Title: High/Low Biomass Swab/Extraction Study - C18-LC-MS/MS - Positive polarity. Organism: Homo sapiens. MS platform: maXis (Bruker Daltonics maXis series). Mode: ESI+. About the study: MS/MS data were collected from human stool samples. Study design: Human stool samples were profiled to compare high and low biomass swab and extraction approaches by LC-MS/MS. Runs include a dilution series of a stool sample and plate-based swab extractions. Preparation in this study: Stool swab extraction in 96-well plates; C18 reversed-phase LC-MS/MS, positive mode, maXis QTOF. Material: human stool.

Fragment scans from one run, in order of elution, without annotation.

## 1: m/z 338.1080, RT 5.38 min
338.1088 100
336.2268 59
259.1662 26
317.1727 26
336.2968 24
239.2086 22
137.1006 22
240.1197 22
335.6809 22
331.2227 21
190.0910 20
260.1585 19
299.1583 19
316.7267 17
306.1902 17
245.0681 17
240.7424 16
300.0703 16
333.1758 16
107.0827 16
225.1121 16
170.0828 16
102.0551 15
269.1368 15
255.0719 15
299.1824 15
321.2078 15
328.2586 15

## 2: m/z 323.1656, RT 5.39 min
323.1664 100
321.1112 99
321.2014 81
176.0850 72
259.1673 71
242.1543 53
185.0861 47
145.1084 44
279.1902 42
291.8242 42
210.1149 41
125.0977 40
263.1236 40
199.1098 39
307.1512 39
195.0599 38
282.9601 38
244.2409 38
293.1503 38
126.1026 37
191.1836 37
207.1027 37
304.2000 35
312.1331 35
225.0460 35
152.0781 34
226.1240 34
287.1627 34

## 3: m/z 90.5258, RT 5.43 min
88.0240 100
79.0166 58
85.5218 23
78.4591 17
90.5237 17
88.6555 7

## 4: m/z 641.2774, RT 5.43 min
641.2791 100
581.2553 31
199.1499 15
582.2566 13
521.2343 12
522.2393 12
259.1689 12
164.0720 9
337.1026 9
281.1469 8
394.1649 8
561.2528 7
419.2783 7
167.1140 7
260.1617 7
447.2460 7
351.2289 7
169.0860 7
203.1475 7
424.9110 6
168.0843 6
351.2550 6
359.2555 6
159.1185 6
373.1764 6
383.1279 6
83.0522 6
185.1293 6

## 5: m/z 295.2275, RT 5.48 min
279.2320 100
277.2153 96
111.0861 89
284.1351 86
157.0861 85
83.0830 84
81.0317 81
115.0819 81
235.0754 81
241.1961 78
267.0458 74
280.1710 74
95.0490 72
133.1018 72
249.2157 70
99.0804 69
151.0672 68
152.0830 68
85.0995 67
97.1014 67
274.0910 67
147.1108 65
195.0960 64
141.1292 63
192.0670 63
235.1302 63
139.0842 62
189.1140 62

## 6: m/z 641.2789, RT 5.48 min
641.2742 100
581.2507 29
337.1033 18
259.1673 17
338.1066 17
199.1464 16
401.1971 15
521.2259 15
329.2009 14
582.2637 14
485.1843 14
155.1063 13
222.1515 13
160.9919 13
340.2203 13
452.3016 12
126.0089 12
185.1267 12
309.1265 12
312.2841 12
620.2520 12
437.2035 11
522.2349 11
171.0995 11
245.0930 11
334.1008 11
384.1053 11
217.1617 11

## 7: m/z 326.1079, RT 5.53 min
326.1070 100
149.0603 95
105.0335 48
267.0514 9
285.0613 8
189.0404 7
225.0660 7
105.9683 7
207.0453 6
150.0648 6
251.0724 6
303.0611 6
155.1087 5
255.1162 5
98.9834 5
115.0391 5
311.0810 5
314.6670 4
99.0447 4
148.8079 4
160.9873 4
247.2046 4
138.9200 4
226.0640 4
268.2697 4

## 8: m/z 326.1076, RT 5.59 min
326.1083 100
149.0602 98
105.0335 47
150.0630 25
226.2174 14
106.0366 14
149.0919 10
225.0591 8
189.0434 8
216.0704 8
209.0443 8
215.1298 8
217.1970 8
251.0710 7
183.1007 7
294.0804 7
187.0551 7
305.1788 7
104.9822 7
207.0493 6
311.1574 6
96.1263 6
229.0876 6
122.1027 6
161.9905 6
289.2622 6
308.2045 6
249.0495 6

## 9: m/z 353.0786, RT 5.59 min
353.0777 100
236.1405 40
143.1345 32
238.1183 28
303.2299 28
202.1117 27
204.1519 25
114.0923 24
335.2263 24
169.0809 24
295.1793 24
351.2171 24
163.0754 23
246.9704 23
127.0847 22
149.0579 21
313.1878 21
316.2033 20
182.0235 19
300.2082 18
206.1567 17
295.2066 17
161.0909 16
311.0872 15
331.3016 15
283.0370 13
349.7811 13
296.1194 12

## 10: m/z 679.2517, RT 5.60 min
365.1364 100
337.1059 39
366.1411 20
338.1060 15
367.1473 6
149.0670 6

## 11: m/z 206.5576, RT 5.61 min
105.0335 100
195.0501 55
178.9996 28
197.0116 27
160.9916 23
204.0534 13
106.0375 6
177.0372 5
197.0426 5
150.9825 5
195.1557 5
202.0211 5
154.9627 5
105.0025 4
180.0065 4
84.9637 4
179.0368 4
196.0499 4
100.9893 4
205.0134 4

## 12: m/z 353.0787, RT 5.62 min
353.0787 100
351.2147 68
293.1551 43
320.2570 37
114.0922 35
335.2037 35
283.0234 31
313.1981 31
121.1029 30
202.1568 30
111.0441 30
148.0159 30
351.1230 30
296.1807 29
167.0343 28
309.2592 28
313.2720 28
149.0578 27
135.0780 26
332.1458 26
127.1518 26
221.1557 26
242.9871 26
291.1960 26
334.1053 26
260.0526 25
151.1478 25
332.3089 25

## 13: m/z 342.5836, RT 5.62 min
105.0333 100
163.0757 79
149.0602 49
283.0265 33
238.9975 22
176.9972 15
150.9816 11
214.9931 11
164.0814 10
240.0038 10
163.1158 8
327.2012 8
139.1052 8
240.2409 8
153.0185 8
271.0285 7
171.1345 7
269.0050 7
93.0690 7
107.0867 7
187.0957 7
312.0872 7
209.1246 7
211.1680 7
249.2187 7
301.2215 7
213.9915 7
181.0697 6

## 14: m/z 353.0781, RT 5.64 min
353.0747 100
351.2115 92
243.2194 51
281.2566 50
196.1692 46
105.0309 45
190.1209 45
351.2621 45
89.0433 43
121.0984 43
291.2433 42
207.0824 41
137.0562 40
331.2078 40
151.1110 39
295.1515 38
344.1478 38
212.0674 37
222.1856 36
332.2978 36
211.0697 35
293.0988 35
344.7050 35
149.0601 34
316.2913 34
327.1964 34
311.0763 33
135.1149 32

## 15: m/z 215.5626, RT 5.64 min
105.0313 100
204.0579 50
132.0518 49
199.1040 44
179.1431 43
98.1031 40
161.0000 40
175.0843 37
176.0959 36
197.0124 34
106.0368 33
194.0281 32
175.9482 30
198.1765 28
172.0589 25
197.1115 22
148.0690 14
151.1134 12
183.0870 11

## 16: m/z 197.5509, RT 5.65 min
105.0339 100
195.0442 96
106.0391 68
172.1007 53
155.0764 44
110.0114 43
105.0574 42
169.0470 42
188.0813 42
77.0425 40
155.0542 38
179.1032 38
160.9919 37
155.1086 36
162.0130 32
165.0538 31
141.0558 29
179.0014 29
161.1285 24
179.9983 24
182.0635 21
111.1153 19
163.0700 16

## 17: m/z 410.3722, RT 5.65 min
410.3751 100
376.3206 31
393.3479 26
149.0594 22
359.7339 15
233.0250 15
196.1692 14
210.1896 14
373.2874 14
147.1173 14
225.1054 13
257.2067 13
367.3495 13
402.2062 13
125.0575 13
192.1384 13
220.0511 13
385.1577 13
338.1913 13
173.0958 12
239.0884 12
266.2998 12
215.0163 12
334.0978 12
338.3386 12
221.2235 12
151.0963 12
170.1500 12

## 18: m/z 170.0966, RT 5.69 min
170.0953 100
94.0557 22
151.1185 22
92.0515 19
167.0549 19
105.0351 18
97.0975 18
124.1168 15
123.1132 14
167.0806 14
93.0595 13
153.1244 13
110.0575 13
151.0477 12
115.0712 4

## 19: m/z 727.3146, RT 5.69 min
727.3151 100
668.2893 59
667.2985 49
411.2288 45
337.1112 35
225.1564 34
285.1924 32
416.0586 31
673.3276 29
689.4156 29
125.0993 29
412.2483 26
644.3834 25
241.1622 23
258.2899 23
725.4542 23
607.2699 23
169.1119 22
525.5753 22
334.2946 21
521.8035 21
227.1207 21
228.0595 21
299.1893 21
409.1987 21
399.2258 21
695.1804 21
250.2463 20

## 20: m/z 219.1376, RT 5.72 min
196.1209 100
105.0332 44
205.1257 42
195.0496 36
197.0129 30
186.1063 27
160.9917 24
209.0701 21
158.0825 19
178.9965 19
128.9901 17
197.0493 17
195.1144 17
187.1173 16
93.0691 16
187.2291 16
126.0602 15
147.1175 15
178.1094 15
204.0523 15
208.1311 15
217.0299 15
106.0362 14
186.0502 14
95.0494 13
162.0005 13
204.1206 13
107.0497 13

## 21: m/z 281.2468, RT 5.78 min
281.2447 100
245.2254 97
175.1435 77
95.0864 73
111.1147 67
263.2354 60
223.0934 54
235.2397 53
234.1949 51
230.0873 48
213.1167 47
153.1315 47
250.1358 46
270.1495 44
105.0304 43
141.1266 41
251.1399 40
105.0702 40
83.0883 39
191.0706 38
235.2031 38
268.1392 38
161.1335 37
194.1638 37
143.9108 36
189.1735 36
262.1308 36
187.0547 36

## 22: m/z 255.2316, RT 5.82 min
219.2073 100
238.2265 86
107.0825 77
93.0691 75
87.0436 73
239.1306 72
237.2244 71
181.1604 68
173.1000 56
95.0823 52
255.2349 52
149.1305 50
97.0662 47
185.1807 47
185.1537 46
140.1507 45
196.1750 45
123.1180 40
127.1093 37
78.0071 37
135.1197 37
219.2381 37
129.0940 36
137.1308 36
229.0754 36
125.1001 35
169.0343 35
115.0797 34

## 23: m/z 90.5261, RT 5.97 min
88.5245 100
88.0260 63
79.0148 49
87.2812 33
87.3258 30
88.6461 12

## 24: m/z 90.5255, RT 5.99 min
88.0213 100
79.0165 60
79.8724 27

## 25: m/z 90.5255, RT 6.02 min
88.0244 100
79.0176 95
90.5250 44
88.0909 7

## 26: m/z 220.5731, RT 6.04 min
209.0652 100
105.0335 88
160.9889 31
179.0016 24
197.0127 20
215.0252 17
106.0353 12
150.9841 11
218.0640 10
209.0298 8
95.0842 8
191.0555 8
171.0981 7
161.9955 7
200.0576 6
182.9661 6
219.0585 6
155.1088 6
212.9806 6
105.0541 5
209.1103 5
105.1350 5
135.1127 5
177.0498 5
210.0688 5
180.0036 5
191.0122 5

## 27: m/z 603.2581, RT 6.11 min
365.1358 100
261.1101 65
366.1378 28
262.1132 21
367.1381 11
337.1035 8
83.0902 7
293.2181 7
263.1072 7
214.1369 6
240.1534 6
291.1213 6
362.1287 6
149.1282 6
187.0141 6
335.0945 6
481.6985 6
317.1583 5
565.3152 5
181.1205 5
190.1128 5
521.2808 5
191.1834 5
233.1921 5
339.2929 5
569.3405 5
470.9764 5
240.0548 4

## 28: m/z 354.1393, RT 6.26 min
105.0329 100
163.0758 92
354.1376 76
293.1212 37
106.0366 17
303.0721 17
164.0786 16
281.1060 14
183.0819 12
191.1452 12
294.1204 12
99.0784 12
325.1180 11
309.1791 10
95.0863 10
245.0714 10
167.1039 10
267.0470 9
165.1435 9
261.2083 9
123.1132 9
323.0779 9
332.2984 9
111.1134 8
331.3061 8
248.2094 8
330.7671 8
335.2223 8

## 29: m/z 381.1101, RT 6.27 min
381.1098 100
363.3014 36
319.1766 26
285.2524 25
89.0623 21
365.3029 21
213.2188 20
325.2184 20
243.1113 19
337.3333 19
234.9902 19
379.2851 19
195.1295 18
243.2105 17
339.1799 17
271.2055 17
363.3296 17
159.1186 16
127.0041 16
363.3599 16
379.1961 16
123.1154 16
239.1749 15
199.1408 14
367.1863 13
121.0986 11
377.0581 10
310.0537 9

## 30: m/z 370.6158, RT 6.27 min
163.0753 100
105.0340 84
164.0794 21
357.0446 10
106.0360 8
327.1970 8
329.2068 7
107.0395 7
368.1530 7
293.0211 7
342.1743 7
125.1311 7
341.2555 7
222.0616 7
107.0683 6
239.0028 6
277.2172 6
351.0764 6
253.0090 6
355.3473 6
169.1171 6
254.0190 5
300.0050 5
110.1034 5
309.1025 5
198.9977 5
209.0300 5
295.0837 5

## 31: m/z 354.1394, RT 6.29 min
163.0772 100
105.0326 98
354.1379 35
164.0760 18
263.0978 13
293.1236 12
239.0795 12
281.1041 11
254.2494 10
344.1852 10
304.1966 10
282.1647 10
253.0861 9
312.0699 9
325.0917 9
128.0705 9
203.0557 9
322.6598 9
175.0214 9
303.0730 9
333.1650 9
352.1014 8
106.0359 8
149.0589 8
294.1254 8
296.2939 8
234.2379 8
310.3106 8

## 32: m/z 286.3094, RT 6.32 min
286.3107 100
284.3259 11
143.9419 8
268.2948 6
95.0862 5
284.0981 5
145.1251 5
163.0727 5
116.8589 5
190.0498 5
107.0805 4
108.9070 4
123.1131 4
242.0242 4
211.2114 4
227.1326 4
261.1484 4
269.3095 4
271.3232 4
103.0719 3
233.0647 3
169.2075 3
261.1999 3

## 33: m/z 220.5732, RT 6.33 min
209.0642 100
105.0337 81
197.0129 31
179.0013 30
218.0694 26
163.0747 26
160.9926 23
106.0373 13
215.0241 11
200.0590 10
173.0481 8
210.0678 8
104.9985 6
218.0328 6
106.0585 5
179.0396 5
89.0566 5
213.8695 5
161.9953 5
85.1031 5
104.8518 5
122.1532 4
151.9874 4
161.9984 4
132.0863 4
162.9851 4
190.0527 4

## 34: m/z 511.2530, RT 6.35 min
362.1279 100
429.3180 57
105.0330 31
163.0742 28
503.1414 26
363.1271 21
399.1112 21
504.1426 19
160.9886 13
381.1035 12
179.0688 11
167.0807 10
301.1073 10
365.7018 9
430.3219 9
209.1938 8
505.1504 8
365.1320 7
382.1087 6
281.1103 6
245.1086 6
245.1429 6
301.0338 6
101.0473 6
241.1560 6
372.3144 6
254.0442 6
360.9874 6

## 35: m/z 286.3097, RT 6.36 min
286.3116 100
284.3288 16
268.3022 5
229.8042 4
242.0923 4
269.2542 4
165.1613 4
225.0997 4
284.7051 4
178.9970 4
174.1072 4
147.1199 4
108.0394 4
121.0132 3
172.1087 3
267.2304 3
283.7766 2
269.1987 2
237.1007 2
267.2678 2
269.0552 2
269.1759 2
284.7487 2

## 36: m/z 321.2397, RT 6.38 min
321.2412 100
281.2456 21
163.0742 21
263.2321 18
245.2275 17
207.1740 13
299.6844 13
185.0481 12
130.0921 11
244.1164 10
301.2766 10
305.2097 10
197.2289 10
292.6872 10
294.1380 10
247.1108 10
141.0913 9
206.9766 9
137.0493 9
151.1111 9
221.2325 9
97.0994 8
109.1042 8
237.1496 8
286.1829 8
289.1841 8
111.1153 8
190.1237 8

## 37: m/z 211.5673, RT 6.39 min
149.0587 100
209.0665 52
150.0620 50
197.0128 47
86.0982 36
133.1066 33
84.0863 33
105.0345 30
97.0955 29
151.1062 27
175.0252 27
107.0743 27
208.0564 27
160.9973 26
170.0930 26
127.0734 26
84.9582 24
201.0050 24
125.9872 23
83.0829 22
143.9943 21
193.1583 21
169.0006 21
193.0988 20
99.0783 19
128.0299 19
181.0322 19
135.0387 18

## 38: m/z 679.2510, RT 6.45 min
365.1355 100
337.1058 40
366.1388 20
338.1086 10
677.4583 6
677.4188 5

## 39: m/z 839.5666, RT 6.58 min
839.5671 100
837.5438 17
545.2731 14
835.6127 9
578.8917 7
826.4647 7
339.2148 7
366.1350 6
327.1749 6
697.4145 6
583.7524 6
279.2397 5
622.4022 5
506.3415 5
785.6457 5
673.8015 5
229.1083 5
235.2093 5
273.1798 5
468.3179 5
587.3414 5
444.1857 5
546.2392 5
378.2746 5
398.7170 5
802.4304 5
583.4498 5
719.8330 5

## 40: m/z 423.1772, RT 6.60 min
423.1753 100
301.1426 25
322.3054 24
353.1984 22
371.2068 21
239.1468 17
421.2778 14
149.1371 13
245.1955 12
191.1806 11
384.2530 11
336.1944 11
257.2673 11
254.1422 11
188.0977 10
281.9139 10
334.1997 10
180.9920 10
263.2491 10
175.1080 10
359.2137 10
370.3164 10
341.2403 10
233.0691 10
335.1862 10
419.8806 10
355.1979 9
321.2224 9

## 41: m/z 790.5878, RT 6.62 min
790.5900 100
177.1114 22
89.0597 20
135.0987 13
133.1044 9
599.4398 9
554.2892 9
652.4377 8
496.2398 8
774.5643 8
412.0912 8
271.1660 8
595.3239 8
99.1219 7
185.0995 7
261.0539 7
525.6981 7
271.2708 7
80.0556 7
223.1470 7
255.1607 7
265.1754 7
117.0890 7
708.4899 7
185.1212 7
135.1179 7
385.1697 7
125.1345 7

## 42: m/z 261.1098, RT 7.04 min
261.1115 100
121.0395 10
185.9499 10
245.0899 9
186.1086 9
194.0892 9
158.9280 9
131.0327 8
146.0944 8
184.1005 8
221.0634 8
207.1370 7
101.0593 2

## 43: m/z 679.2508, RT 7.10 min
365.1375 100
337.1053 65
677.4696 33
366.1437 27
367.1382 25
133.0855 10
676.4637 10
338.1079 8
568.3218 7
501.3930 7
365.2037 6
451.2286 6
677.4193 6
462.2675 6
493.3542 6
669.4454 6
675.4758 6
166.0877 6
547.8352 6
344.1632 5
676.4047 5
676.4177 5
177.1109 5
188.1008 5
199.1212 5
291.1659 5
367.1978 5
396.2285 5

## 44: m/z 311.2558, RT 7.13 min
311.2572 100
271.2220 12
305.2206 11
289.6852 10
139.9908 10
181.1020 10
85.0629 9
149.1333 9
191.1068 9
207.1744 9
247.0456 9
151.1529 9
171.1321 9
293.2799 9
293.2387 8
83.0831 8
293.2084 8
97.0646 8
109.1012 8
139.1476 8
275.2379 8
97.1054 7
186.1562 7
129.9699 7
157.1161 7
254.1458 7
154.9877 7
309.2863 7

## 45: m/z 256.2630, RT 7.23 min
256.2625 100
239.1486 22
237.2237 21
173.0996 20
135.1199 16
88.0762 15
177.1162 14
181.1583 13
254.1015 13
167.1410 12
219.2144 12
107.0869 12
181.0860 12
95.0875 11
196.1808 11
174.1022 11
98.1072 11
130.1241 11
185.1593 11
199.1662 11
149.1309 10
158.0121 10
158.1271 10
129.0919 10
163.1440 10
171.1348 10
201.1802 10
204.7890 9

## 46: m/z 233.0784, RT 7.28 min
233.0792 100
87.0428 35
172.0978 23
173.0989 16
200.1353 15
175.1294 15
105.0332 13
143.0514 13
122.9766 11
192.1113 11
209.0617 11
199.9975 10
140.1132 9
133.0983 9
144.9768 5
200.2478 4
192.2133 3
172.0619 2

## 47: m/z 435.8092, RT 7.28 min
89.0588 100
210.1144 94
417.3369 82
133.0846 79
188.1055 73
329.1874 58
421.3578 56
254.1464 53
289.1576 52
427.2921 50
329.6862 50
113.1345 45
177.1079 40
166.0899 39
232.1293 38
330.2395 37
124.0806 36
199.1268 33
239.1450 30
285.1522 29
423.3147 26
374.7686 26
144.0780 24
417.2375 24
122.0655 23
377.2552 23
405.2882 23
340.1959 21

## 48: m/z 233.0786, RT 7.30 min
233.0816 100
172.0950 71
209.0616 32
188.0008 22
116.9622 21
87.0447 19
111.1092 19
131.0009 18
216.1230 14
173.1012 13
229.0124 13
123.1155 12
191.1067 12
165.9775 11

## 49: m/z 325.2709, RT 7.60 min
325.2722 100
286.2825 19
285.2735 13
312.1613 12
175.1530 11
192.0589 11
171.8767 10
307.2956 10
265.1497 10
232.1159 9
95.0863 9
109.1043 9
125.0800 9
127.1139 9
185.0808 9
113.1323 8
245.2177 8
112.0816 8
222.1001 8
311.1645 8
316.7375 8
185.1024 7
212.0882 7
294.1726 7
189.1630 7
237.1866 7
135.1175 7
199.2110 7

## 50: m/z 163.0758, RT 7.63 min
105.0332 100
163.0783 60
135.0875 30
131.0443 29
122.0545 26
119.9528 23
107.0684 20

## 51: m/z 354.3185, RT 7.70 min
331.3012 100
354.3207 80
338.3417 68
112.0710 61
121.0789 57
87.0288 54
99.0626 54
332.2974 51
131.0919 47
334.2109 46
315.3306 44
314.6813 42
295.2865 40
349.3127 38
163.1134 38
312.1436 38
90.0557 37
352.2245 37
131.0577 36
141.1174 35
223.0462 35
223.1412 35
147.0837 34
122.1049 33
274.8816 33
314.3111 33
113.0857 32
347.0311 32
